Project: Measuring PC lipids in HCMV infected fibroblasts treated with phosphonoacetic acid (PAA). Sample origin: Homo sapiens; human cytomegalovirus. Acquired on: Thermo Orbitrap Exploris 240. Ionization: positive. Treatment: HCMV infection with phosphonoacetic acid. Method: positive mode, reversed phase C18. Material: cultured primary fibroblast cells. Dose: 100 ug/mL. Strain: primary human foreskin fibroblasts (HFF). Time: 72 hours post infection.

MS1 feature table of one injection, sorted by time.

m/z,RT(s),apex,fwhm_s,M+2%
906.260,1184,8.5e4,19,-
724.534,1184,7.9e4,25,-
550.259,1184,7.1e4,18,-
707.490,1185,7.0e4,14,-
581.830,1188,6.7e4,36,-
352.898,1189,6.9e4,40,-
447.347,1190,1.0e5,26,-
251.164,1190,8.7e4,38,-
355.070,1193,7.8e4,9,-
249.185,1193,6.4e4,13,-
578.441,1194,6.8e4,21,-
906.260,1194,6.7e4,6,-
733.452,1195,8.7e4,9,-
596.609,1195,8.3e4,11,-
907.260,1195,8.1e4,47,-
835.240,1195,8.0e4,15,-
520.436,1195,7.8e4,13,-
705.421,1196,1.1e5,22,-
422.327,1196,9.7e4,47,-
485.467,1196,7.0e4,13,-
221.117,1197,8.5e4,30,-
213.204,1197,8.1e4,20,-
556.255,1197,8.0e4,40,-
306.290,1198,7.3e4,18,-
691.405,1198,7.0e4,14,-
362.926,1198,6.7e4,9,-
712.487,1198,6.3e4,15,-
304.229,1199,6.7e4,14,-
496.420,1200,7.2e4,59,-
531.462,1200,6.8e4,15,-
394.347,1201,8.4e4,15,-
550.259,1201,7.8e4,28,-
593.598,1201,7.1e4,19,-
510.052,1202,9.8e4,89,-
489.313,1202,7.5e4,17,-
800.595,1202,6.2e4,7,-
338.284,1203,1.2e5,6,-
907.260,1204,7.3e4,4,-
778.589,1207,1.3e5,15,-
871.648,1208,2.0e5,13,-
862.647,1208,8.2e4,13,-
208.206,1208,6.7e4,13,-
835.239,1209,9.2e4,20,-
533.402,1209,7.7e4,12,-
536.165,1210,8.6e4,10,-
804.604,1210,7.5e4,7,-
467.493,1211,8.6e4,105,-
215.220,1211,8.2e4,8,-
439.462,1212,1.3e5,5,-
394.347,1212,8.5e4,20,-
872.651,1213,9.8e4,31,-
815.586,1213,7.4e4,7,-
611.185,1215,9.9e4,66,-
906.259,1215,9.0e4,44,-
224.087,1215,6.1e4,11,-
226.217,1216,1.8e5,76,-
285.154,1216,1.8e5,120,-
738.550,1216,8.3e4,80,-
518.384,1217,1.3e5,14,-
687.202,1217,1.0e5,9,-
578.442,1217,9.1e4,10,-
576.462,1217,6.6e4,8,-
297.219,1218,2.2e5,193,-
591.437,1218,9.7e4,13,-
680.703,1218,7.7e4,25,-
566.888,1219,9.7e4,14,-
530.420,1219,7.6e4,12,-
804.605,1219,6.8e4,5,-
419.316,1220,9.7e4,106,-
575.175,1220,8.1e4,35,-
379.917,1220,7.1e4,21,-
295.190,1220,6.1e4,14,-
590.478,1221,1.5e5,26,-
530.869,1221,6.4e4,18,-
221.117,1221,6.2e4,13,-
593.598,1222,8.4e4,35,-
691.405,1222,7.1e4,48,-
295.957,1223,6.1e4,10,-
372.319,1224,9.7e4,31,-
444.405,1224,9.3e4,140,-
626.282,1224,8.8e4,88,-
707.491,1224,8.7e4,36,-
570.457,1225,1.2e5,21,-
468.389,1225,6.7e4,17,-
279.093,1226,1.6e5,13,-
438.379,1226,8.6e4,39,-
362.926,1226,6.6e4,14,-
481.398,1228,1.7e5,57,-
476.373,1228,8.0e4,30,-
298.211,1228,6.7e4,11,-
352.898,1229,7.3e4,8,-
614.483,1230,9.3e4,75,-
779.558,1230,6.8e4,10,-
610.624,1231,7.2e4,19,-
733.452,1231,6.5e4,19,-
596.608,1231,6.4e4,13,-
471.452,1231,6.3e4,10,-
496.420,1232,7.1e4,20,-
230.211,1233,6.9e4,29,-
224.201,1233,6.7e4,8,-
545.439,1233,6.1e4,12,-
591.436,1234,9.2e4,78,-
209.165,1234,6.1e4,9,-
680.703,1235,8.6e4,37,-
240.232,1235,8.6e4,100,-
738.549,1235,8.5e4,14,-
536.165,1235,7.0e4,9,-
217.107,1235,6.4e4,14,-
223.180,1235,6.3e4,31,-
526.171,1236,8.0e4,7,-
556.255,1237,6.1e4,7,-
544.138,1238,7.6e4,12,-
712.487,1238,7.4e4,14,-
216.196,1238,7.1e4,11,-
312.326,1238,8.8e4,88,-
274.274,1239,1.1e5,39,-
779.593,1239,7.1e4,10,-
700.253,1240,6.3e4,10,-
872.651,1241,1.1e5,52,-
862.647,1241,1.1e5,8,-
300.072,1241,9.3e4,7,-
815.585,1241,8.2e4,8,-
574.902,1241,7.6e4,8,-
262.152,1241,6.9e4,11,-
578.441,1241,6.9e4,6,-
804.604,1241,6.6e4,13,-
393.066,1241,6.5e4,23,-
362.926,1242,7.7e4,14,-
485.467,1242,6.6e4,16,-
562.402,1243,1.1e5,25,-
512.415,1243,1.0e5,23,-
596.609,1243,8.9e4,9,-
685.435,1243,7.3e4,15,-
562.446,1244,1.4e5,13,-
574.446,1244,8.8e4,40,-
520.436,1244,7.5e4,31,-
425.446,1246,1.5e5,21,-
453.478,1246,9.6e4,29,-
465.842,1247,7.4e4,37,-
410.788,1247,6.7e4,25,-
209.165,1249,7.6e4,8,-
238.103,1250,6.6e4,20,-
719.436,1251,1.1e5,73,-
236.172,1251,7.1e4,6,-
707.491,1252,9.7e4,21,-
482.892,1252,8.6e4,21,-
221.117,1253,8.1e4,21,-
468.389,1254,8.7e4,15,-
906.258,1254,7.1e4,10,-
506.384,1255,7.3e5,728,-
575.175,1255,9.0e4,8,-
213.204,1255,8.0e4,31,-
304.229,1255,7.6e4,25,-
804.604,1255,7.2e4,7,-
215.220,1256,7.4e4,19,-
489.312,1258,6.8e4,16,-
820.522,1259,1.4e5,14,-
577.421,1259,1.2e5,35,-
211.194,1259,7.7e4,11,-
447.347,1261,7.7e4,39,-
236.173,1261,6.8e4,5,-
363.944,1262,1.1e5,124,-
835.239,1262,8.9e4,56,-
862.647,1263,7.9e4,21,-
394.346,1263,7.5e4,6,-
767.584,1264,1.3e5,38,-
224.201,1264,7.6e4,8,-
738.549,1265,8.6e4,21,-
496.420,1265,7.6e4,23,-
208.206,1265,6.7e4,19,-
544.137,1265,6.2e4,16,-
408.787,1265,1.5e5,22,-
362.926,1266,7.9e4,11,-
240.232,1266,7.7e4,54,-
556.255,1266,7.2e4,8,-
578.441,1266,6.8e4,22,-
507.387,1267,2.7e5,224,-
512.415,1267,8.2e4,20,-
295.957,1267,7.7e4,13,-
727.506,1267,7.6e4,6,-
251.164,1267,7.1e4,31,-
520.436,1267,6.4e4,12,-
566.888,1268,7.9e4,11,-
733.452,1268,7.4e4,19,-
575.175,1268,7.2e4,9,-
547.418,1268,6.7e4,11,-
262.050,1268,6.1e4,27,-
300.072,1269,9.5e4,20,-
530.869,1269,8.9e4,20,-
510.052,1269,6.6e4,13,-
394.346,1269,6.3e4,7,-
211.194,1270,6.9e4,15,-
448.342,1271,1.0e5,32,-
611.185,1271,6.1e4,5,-
699.256,1272,9.1e4,159,-
468.389,1272,8.3e4,25,-
626.282,1272,6.7e4,30,-
654.313,1273,1.2e5,9,-
561.434,1273,7.1e4,24,-
691.405,1274,8.3e4,27,-
488.822,1274,6.5e4,12,-
556.442,1275,8.6e4,50,-
705.421,1275,8.2e4,20,-
657.747,1276,7.1e4,14,-
496.420,1276,7.0e4,11,-
558.451,1277,1.0e5,30,-
564.426,1278,7.8e4,9,-
471.796,1279,1.5e5,59,-
726.502,1279,9.6e4,76,-
465.842,1279,8.4e4,13,-
438.378,1279,6.7e4,22,-
906.259,1280,9.7e4,16,-
221.117,1280,8.0e4,14,-
379.916,1280,8.0e4,18,-
559.493,1281,1.1e5,40,-
549.876,1281,8.2e4,35,-
550.259,1281,8.0e4,26,-
658.510,1282,6.8e4,9,-
355.070,1282,6.2e4,9,-
258.180,1283,1.6e5,52,-
547.418,1283,6.8e4,9,-
304.229,1284,6.2e4,7,-
394.346,1285,7.9e4,9,-
443.220,1285,6.3e4,4,-
573.900,1286,2.8e5,45,-
577.421,1286,9.2e4,35,-
467.383,1286,7.8e4,41,-
251.164,1286,7.2e4,24,-
215.220,1286,6.9e4,21,-
495.414,1287,2.2e5,112,-
489.313,1287,8.9e4,39,-
834.239,1288,1.9e5,19,-
535.824,1288,1.8e5,24,-
738.550,1288,8.6e4,16,-
468.816,1288,7.6e4,33,-
779.593,1288,6.2e4,9,-
248.026,1289,9.8e4,52,-
207.186,1289,9.8e4,12,-
266.223,1289,6.2e4,15,-
453.478,1290,9.4e4,29,-
862.647,1290,7.8e4,11,-
422.327,1291,9.4e4,46,-
724.534,1291,8.5e4,37,-
906.259,1291,8.0e4,12,-
521.772,1292,2.2e5,69,-
512.415,1292,7.1e4,9,-
237.196,1292,6.8e4,14,-
614.483,1292,1.0e5,32,-
694.718,1292,8.5e4,60,-
221.117,1292,7.3e4,9,-
540.447,1292,7.0e4,31,-
705.421,1293,1.3e5,19,-
778.554,1293,1.2e5,103,-
363.790,1293,1.0e5,36,-
641.887,1293,9.8e4,57,-
470.812,1294,2.5e5,70,-
419.316,1294,9.3e4,35,-
410.788,1294,8.7e4,42,-
562.402,1294,8.7e4,17,-
424.840,1294,8.6e4,27,-
596.609,1295,8.3e4,21,-
574.902,1295,6.6e4,17,-
300.072,1296,7.6e4,13,-
571.905,1296,7.5e4,21,-
236.173,1296,7.1e4,24,-
545.439,1296,6.5e4,14,-
511.847,1297,2.4e5,54,-
581.830,1297,1.2e5,20,-
479.894,1297,1.1e5,48,-
589.760,1297,1.1e5,76,-
422.839,1297,1.0e5,47,-
216.196,1297,9.7e4,15,-
393.066,1297,8.5e4,14,-
467.837,1298,3.7e5,78,-
531.853,1298,1.3e5,63,-
520.436,1298,8.4e4,27,-
362.926,1298,7.8e4,21,-
530.420,1299,8.4e4,34,-
496.420,1299,7.4e4,15,-
379.917,1299,6.7e4,30,-
482.891,1300,1.2e5,27,-
207.186,1300,7.5e4,10,-
447.347,1300,7.2e4,20,-
556.255,1301,7.8e4,12,-
575.175,1301,7.3e4,7,-
431.237,1301,6.9e4,13,-
468.843,1301,6.6e4,12,-
394.347,1301,6.5e4,6,-
733.451,1301,6.3e4,6,-
318.244,1302,7.8e4,26,-
234.185,1302,6.9e4,7,-
691.405,1302,6.9e4,18,-
295.957,1302,6.5e4,8,-
379.014,1303,9.1e4,74,-
210.185,1303,9.0e4,33,-
211.194,1303,8.0e4,15,-
512.415,1303,6.6e4,13,-
481.889,1304,5.2e5,91,-
453.785,1304,1.9e5,59,-
221.117,1304,8.5e4,13,-
462.358,1304,6.2e4,5,-
680.703,1304,6.1e4,5,-
545.439,1304,6.1e4,13,-
468.389,1305,8.2e4,14,-
252.207,1305,7.2e4,14,-
530.869,1306,9.5e4,24,-
835.239,1306,9.3e4,24,-
465.841,1306,8.2e4,22,-
544.137,1306,7.2e4,9,-
872.651,1307,8.4e4,14,-
533.439,1308,9.4e4,34,-
626.282,1308,7.8e4,14,-
578.441,1308,6.5e4,18,-
266.223,1309,8.4e4,19,-
432.280,1310,1.6e5,7,-
388.254,1310,8.2e4,9,-
324.247,1310,7.6e4,31,-
306.290,1310,7.2e4,14,-
788.479,1310,6.7e4,4,-
520.333,1311,7.8e5,5,-
476.306,1311,4.3e5,6,-
548.328,1311,1.3e5,4,-
832.505,1311,1.2e5,4,-
1068.647,1311,1.0e5,5,-
980.594,1311,9.0e4,4,-
496.420,1311,7.3e4,8,-
564.359,1312,8.2e5,5,-
920.558,1312,2.0e5,6,-
636.380,1312,1.7e5,5,-
876.532,1312,1.4e5,5,-
592.354,1312,1.3e5,4,-
587.366,1312,1.1e5,4,-
274.274,1312,1.1e5,48,-
1024.620,1312,9.5e4,4,-
543.340,1312,8.8e4,5,-
298.211,1312,6.2e4,17,-
608.385,1313,6.3e5,5,-
964.584,1313,1.2e5,5,-
549.241,1313,8.9e4,10,-
1112.673,1313,7.8e4,6,-
652.411,1314,4.6e5,5,-
680.406,1314,1.2e5,5,-
724.433,1314,9.8e4,5,-
535.335,1314,9.8e4,4,-
1008.611,1314,8.9e4,6,-
446.260,1314,6.4e4,7,-
696.438,1315,3.3e5,6,-
651.866,1315,7.4e4,15,-
593.442,1315,7.0e4,4,-
768.458,1315,6.7e4,10,-
740.464,1316,2.6e5,7,-
557.348,1316,6.3e4,14,-
430.914,1317,3.8e5,20,-
609.881,1317,7.8e4,9,-
631.393,1317,6.5e4,10,-
579.361,1317,6.3e4,11,-
784.490,1318,2.0e5,8,-
828.516,1318,1.8e5,8,-
624.848,1318,8.8e4,14,-
675.419,1318,8.5e4,5,-
352.898,1318,8.4e4,14,-
557.850,1318,7.5e4,5,-
854.812,1318,7.2e4,15,-
531.462,1318,6.3e4,8,-
442.869,1318,6.3e4,10,-
770.851,1318,2.0e5,13,-
365.105,1318,1.6e5,7,-
872.543,1318,1.3e5,7,-
295.957,1318,1.1e5,18,-
515.891,1318,7.8e4,19,-
601.374,1318,6.4e4,11,-
261.131,1319,7.6e4,13,-
896.798,1319,7.5e4,11,-
960.595,1319,7.5e4,11,-
443.220,1319,6.8e4,15,-
510.857,1319,6.7e4,17,-
503.311,1319,6.4e4,4,-
294.939,1320,4.9e5,16,-
362.926,1320,3.4e5,18,-
566.888,1320,3.3e5,13,-
511.327,1320,2.8e5,11,-
702.863,1320,2.2e5,15,-
838.838,1320,1.5e5,14,-
916.569,1320,1.3e5,7,-
445.288,1320,1.3e5,8,-
497.382,1320,9.5e4,13,-
306.277,1320,6.2e4,14,-
226.951,1321,2.3e5,13,-
467.301,1321,1.5e5,14,-
906.825,1321,1.0e5,14,-
556.860,1321,8.7e4,13,-
650.850,1321,7.7e4,15,-
278.245,1321,6.9e4,23,-
786.825,1321,6.8e4,14,-
1004.621,1321,6.5e4,12,-
634.876,1322,3.0e5,14,-
498.901,1322,2.5e5,11,-
974.813,1322,8.7e4,13,-
608.877,1322,7.1e4,14,-
828.810,1322,7.1e4,10,-
